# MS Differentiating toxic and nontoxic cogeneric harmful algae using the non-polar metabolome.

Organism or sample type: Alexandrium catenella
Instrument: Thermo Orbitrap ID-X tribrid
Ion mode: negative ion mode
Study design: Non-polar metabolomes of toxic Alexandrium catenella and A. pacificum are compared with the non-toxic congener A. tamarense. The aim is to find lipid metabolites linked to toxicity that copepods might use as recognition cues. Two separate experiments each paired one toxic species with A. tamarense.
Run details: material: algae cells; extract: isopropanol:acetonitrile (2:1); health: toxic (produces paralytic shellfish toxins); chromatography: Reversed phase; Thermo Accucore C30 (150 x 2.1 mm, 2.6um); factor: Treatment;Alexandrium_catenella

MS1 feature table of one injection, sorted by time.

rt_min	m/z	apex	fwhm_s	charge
5.69	515.016	9.4e4	17	-
5.69	385.010	9.2e4	18	-
5.69	1041.704	9.0e4	5	-
5.69	335.013	8.8e4	12	-
5.69	415.021	8.8e4	17	-
5.69	236.106	8.7e4	3	-
5.69	685.487	8.5e4	4	-
5.69	531.027	8.4e4	14	-
5.69	1018.531	4.5e5	3	1
5.69	593.487	3.2e5	7	-
5.69	1113.654	1.7e5	4	1
5.69	547.399	1.3e5	3	-
5.69	451.039	1.1e5	11	-
5.69	213.015	9.6e4	10	-
5.69	430.996	9.0e4	11	-
5.69	351.008	8.8e4	8	-
5.70	1247.311	4.4e5	4	1
5.70	1374.011	3.4e5	3	1
5.70	591.404	2.2e5	3	-
5.70	703.494	1.3e5	8	-
5.70	564.408	1.2e5	4	-
5.70	971.567	1.2e5	3	1
5.70	541.488	1.2e5	3	-
5.70	1459.999	1.0e5	3	1
5.70	590.408	9.7e4	3	-
5.70	447.027	9.2e4	17	-
5.70	781.544	8.8e4	6	-
5.70	333.018	8.8e4	11	-
5.70	1550.033	8.5e4	3	1
5.70	659.487	8.4e4	3	-
5.71	896.509	4.8e5	3	1
5.71	565.405	2.8e5	4	1
5.71	1490.059	1.7e5	3	1
5.71	1053.582	1.3e5	3	1
5.71	949.498	1.1e5	6	1
5.71	805.560	1.0e5	3	-
5.71	645.467	9.4e4	6	-
5.71	697.048	9.0e4	4	-
5.72	1742.018	2.0e5	3	1
5.72	722.487	1.8e5	8	-
5.72	769.474	1.1e5	3	-
5.72	883.479	1.0e5	3	-
5.72	218.989	9.3e4	14	-
5.73	1091.708	1.2e5	6	1
5.74	883.577	2.4e5	6	1
5.74	173.435	1.9e5	14	-
5.75	961.496	4.4e5	6	1
5.75	1007.485	1.8e5	4	1
5.75	989.550	1.1e5	5	-
5.75	1990.065	1.1e5	4	-
5.75	1992.073	1.1e5	5	1
5.75	1673.916	1.0e5	4	1
5.75	170.833	9.3e4	3	-
5.76	929.567	1.7e5	5	1
5.76	1896.083	1.5e5	4	1
5.76	1132.470	1.1e5	5	1
5.77	173.436	1.9e5	4	-
5.77	200.859	1.8e5	6	-
5.77	905.652	1.6e5	4	1
5.77	1115.540	1.2e5	7	1
5.77	817.596	1.1e5	6	-
5.77	1042.501	1.1e5	6	-
5.77	1084.537	1.0e5	5	-
5.77	1041.499	1.0e5	6	-
5.77	1165.537	9.3e4	4	-
5.77	763.573	8.8e4	5	-
5.78	1000.529	2.8e5	6	1
5.78	1095.523	2.7e5	5	1
5.78	937.534	2.2e5	4	1
5.78	1014.726	1.7e5	6	1
5.78	1083.465	1.1e5	3	1
5.78	1047.684	1.1e5	4	-
5.78	1038.546	1.0e5	4	1
5.78	1672.914	9.6e4	4	-
5.78	1071.520	8.9e4	4	1
5.78	974.820	8.8e4	4	-
5.79	1119.515	4.4e5	6	1
5.79	909.593	4.0e5	5	1
5.79	969.524	3.0e5	5	-
5.79	955.583	2.8e5	5	1
5.79	1080.556	2.0e5	5	1
5.79	212.911	1.7e5	29	-
5.79	931.668	1.4e5	5	1
5.79	1991.072	1.3e5	4	-
5.79	628.552	1.1e5	6	1
5.79	1231.718	1.1e5	8	1
5.79	757.543	9.1e4	3	-
5.79	1237.641	9.1e4	6	-
5.79	1180.556	9.1e4	6	-
5.79	1187.503	8.9e4	8	1
5.79	742.530	8.9e4	5	-
5.79	1197.543	8.6e4	5	1
5.80	691.501	1.2e5	5	-
5.80	368.999	9.6e4	14	-
5.80	1147.546	8.5e4	6	-
5.80	1027.530	8.4e4	7	-
5.81	825.604	1.8e5	8	1
5.81	1908.060	1.7e5	5	1
5.81	1133.531	1.4e5	6	1
5.81	1083.534	1.2e5	7	-
